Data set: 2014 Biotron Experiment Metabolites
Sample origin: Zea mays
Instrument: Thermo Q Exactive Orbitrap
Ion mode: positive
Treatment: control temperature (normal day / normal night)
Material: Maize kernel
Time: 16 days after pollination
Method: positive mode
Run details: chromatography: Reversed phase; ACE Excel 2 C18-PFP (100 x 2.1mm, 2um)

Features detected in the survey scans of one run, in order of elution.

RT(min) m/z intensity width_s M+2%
14.30 255.2320 1.1e5 8 -
14.31 84.0583 2.2e5 3 -
14.32 277.1812 3.6e5 6 -
14.32 294.2061 2.5e5 6 -
14.32 590.4266 1.2e5 12 -
14.32 203.1077 1.1e5 5 -
14.32 286.3104 6.9e4 7 -
14.35 327.2520 8.4e4 7 -
14.35 322.2949 4.9e4 5 -
14.36 383.2046 6.3e4 5 -
14.36 441.2250 5.5e4 8 -
14.37 294.2440 1.3e5 23 -
14.37 547.4046 5.4e4 12 -
14.40 90.5267 3.0e5 15 -
14.40 84.0583 2.6e5 5 -
14.40 312.2539 1.2e5 8 -
14.40 334.2353 8.9e4 8 -
14.40 551.3563 8.1e4 11 -
14.40 356.3278 5.3e4 7 -
14.41 218.1546 2.3e5 4 -
14.41 233.1902 2.2e5 6 -
14.41 320.2576 2.2e5 6 -
14.41 195.1020 2.0e5 7 -
14.41 298.2759 1.8e5 7 -
14.41 90.5074 1.3e5 11 -
14.41 280.2643 1.2e5 6 -
14.41 251.2015 8.2e4 9 -
14.41 283.2631 7.4e4 16 -
14.41 123.0562 5.6e4 47 -
14.41 90.0091 5.0e4 16 -
14.42 964.6088 1.4e5 30 -
14.42 252.2321 7.2e4 16 -
14.42 161.0964 6.6e4 11 -
14.43 89.5073 5.7e5 12 -
14.45 283.2262 9.3e4 20 -
14.45 261.2433 7.7e4 6 -
14.45 619.5230 5.3e4 26 -
14.46 546.4034 1.4e5 13 -
14.46 502.3730 1.3e5 12 -
14.46 507.3285 9.9e4 13 -
